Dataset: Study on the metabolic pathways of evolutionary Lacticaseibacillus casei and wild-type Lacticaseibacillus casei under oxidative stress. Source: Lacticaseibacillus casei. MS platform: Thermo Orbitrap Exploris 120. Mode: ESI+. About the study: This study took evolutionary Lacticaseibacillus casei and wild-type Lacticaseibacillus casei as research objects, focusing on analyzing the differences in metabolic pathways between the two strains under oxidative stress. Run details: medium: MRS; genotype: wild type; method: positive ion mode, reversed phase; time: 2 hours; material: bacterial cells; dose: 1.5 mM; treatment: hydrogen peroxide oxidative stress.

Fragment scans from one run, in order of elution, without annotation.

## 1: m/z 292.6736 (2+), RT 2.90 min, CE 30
70.0651,24;72.0809,5;84.0808,12;86.0601,14;86.0964,65;
87.0995,3;101.1073,2;127.0865,3;129.1022,16;130.0864,2;
143.0818,4;143.1178,100;144.1217,6;147.1125,9;155.0815,5;
171.0763,11;171.1128,8;207.6209,24;208.1224,4;226.1550,9;
244.1655,34;245.1687,3;283.1781,3;286.1396,4;301.1867,23;
302.1889,3;414.2345,38;415.2381,7

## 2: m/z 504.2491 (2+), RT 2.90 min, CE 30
127.0865,13;129.1023,7;143.1176,9;155.0817,11;171.0762,16;
197.1032,33;214.1299,18;217.1185,8;241.0824,6;241.1290,14;
260.1237,26;268.1289,8;289.6562,13;297.6538,7;326.1644,14;
357.1766,35;374.6900,20;375.1930,7;384.1990,9;481.2515,13;
527.2448,5;594.2993,7;623.3256,32;624.3069,21;651.3209,100;
652.3244,25;748.3673,7;764.3736,6

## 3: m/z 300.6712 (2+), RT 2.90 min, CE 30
70.0651,45;72.0808,7;84.0808,9;86.0600,13;86.0964,86;
87.0999,5;127.0866,9;128.0706,21;129.1021,15;143.0813,4;
143.1178,100;144.1209,6;145.0971,11;155.0812,10;157.1337,8;
163.1081,7;171.0764,22;171.1127,10;183.1493,14;206.6121,7;
215.6181,6;242.1501,17;244.1658,5;260.1601,22;317.1815,11;
412.2172,4;430.2291,21;431.2343,6

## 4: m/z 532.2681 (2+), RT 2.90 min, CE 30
127.0502,22;141.1022,17;143.0814,21;155.0451,17;155.0812,12;
169.0970,20;171.0764,49;172.0713,26;226.1189,12;268.0927,23;
325.1135,16;339.1657,14;361.7010,89;362.2021,24;390.2117,16;
446.7353,49;447.2348,18;497.2827,46;554.3042,100;555.3069,19;
625.3416,60;626.3439,12;722.3947,88;723.3962,24;779.4155,67;
780.4174,22;892.4635,43;893.4647,16

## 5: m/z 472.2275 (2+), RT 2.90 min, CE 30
101.0709,67;127.0503,15;127.0867,25;129.0658,43;129.1022,67;
145.0609,29;155.0814,47;173.0556,57;186.1235,33;199.0712,24;
216.0977,12;226.1187,25;227.1228,12;244.0932,24;244.1293,31;
244.1652,12;245.1348,16;283.1766,64;286.6553,45;301.1509,33;
302.1540,30;398.2034,25;418.2294,15;455.2251,12;475.2505,16;
554.2939,22;572.3035,100;573.3079,23

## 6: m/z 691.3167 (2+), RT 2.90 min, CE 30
171.0766,27;187.1076,100;188.1112,16;357.1766,32;358.1788,13;
400.1737,13;448.2007,19;448.7006,34;454.2296,69;455.2322,33;
533.7345,15;624.3003,20;625.2993,18;626.7837,20;628.2697,26;
629.2737,21;756.3259,20;757.3267,19;798.3362,24;799.3387,31;
896.3958,18;926.3978,21;927.3994,33;1024.4513,13;1065.4540,13;
1066.4644,24;1194.5189,23;1252.5624,20

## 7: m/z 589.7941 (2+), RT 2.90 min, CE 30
127.0865,18;155.0812,14;224.1030,10;226.1189,48;227.1238,11;
242.1140,13;244.1654,13;259.1399,16;283.1397,12;414.2353,15;
509.7540,18;511.2874,33;512.2887,22;518.2632,49;518.7623,19;
568.3112,25;569.3109,18;655.3395,13;752.3942,50;753.3972,60;
754.3997,14;809.4158,57;810.4177,100;811.4217,27;920.4470,10;
921.4496,26;938.4659,20;939.4623,11

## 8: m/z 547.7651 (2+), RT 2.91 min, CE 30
127.0864,6;141.1022,10;147.0763,22;155.0814,6;169.0968,12;
171.0769,5;226.1193,6;268.1295,7;305.6505,16;315.1710,21;
339.1649,7;343.1723,33;362.1737,9;390.6851,12;439.2101,6;
485.2376,15;495.2314,9;513.2412,40;514.2431,6;582.2885,18;
610.2944,14;752.3665,21;753.3648,5;780.3633,100;781.3663,29;
920.4565,20;921.4661,6;948.4545,10

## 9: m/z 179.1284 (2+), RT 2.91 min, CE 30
69.0699,7;70.0651,100;71.0684,4;84.0808,43;85.0841,2;
86.0964,35;87.0998,1;99.5837,5;101.1071,3;113.5811,2;
116.0705,2;129.1022,33;130.0864,1;130.1062,2;132.1018,4;
147.1127,8;147.6127,2;156.1253,3;179.1285,13;181.1332,3;
197.1645,1;209.1281,3;226.1556,5;243.1701,7;244.1644,2;
252.1698,2;260.1967,11

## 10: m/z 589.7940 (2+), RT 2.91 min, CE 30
127.0868,13;155.0818,12;198.1238,8;226.1186,44;242.1134,12;
244.1658,9;259.1396,16;283.1401,11;325.1515,8;410.1678,7;
414.2352,16;509.2518,19;509.7562,8;511.2873,31;512.2900,9;
517.7664,15;518.2610,21;568.3082,26;569.3103,7;655.3422,14;
752.3932,64;753.3954,24;809.4155,100;810.4197,40;920.4473,25;
921.4511,11;937.4769,9;938.4641,12

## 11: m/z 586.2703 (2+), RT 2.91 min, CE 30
127.0865,26;129.1019,5;141.1022,3;155.0814,33;171.0767,3;
187.1076,100;188.1110,8;226.1187,6;244.1291,32;358.1791,3;
412.2184,4;415.2402,6;416.1811,6;429.1922,3;602.2524,5;
742.3143,4;760.3223,17;761.3210,5;857.3796,3;900.4161,37;
901.4156,12;928.4103,19;929.4125,7;941.4399,3;957.4385,25;
958.4385,9;985.4346,43;986.4346,17

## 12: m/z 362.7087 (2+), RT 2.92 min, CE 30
86.0964,5;127.0866,26;141.1023,3;143.1178,100;144.1214,6;
155.0813,17;171.1127,23;175.1190,4;212.1395,3;226.1184,4;
228.1337,3;249.1450,29;249.6463,6;255.1449,8;272.1718,3;
277.6555,4;312.1669,9;329.1932,18;332.1822,8;400.2303,41;
401.2331,7;497.2831,16;498.2861,4;536.2921,3;537.2789,9;
554.3043,92;555.3068,22;653.3712,3
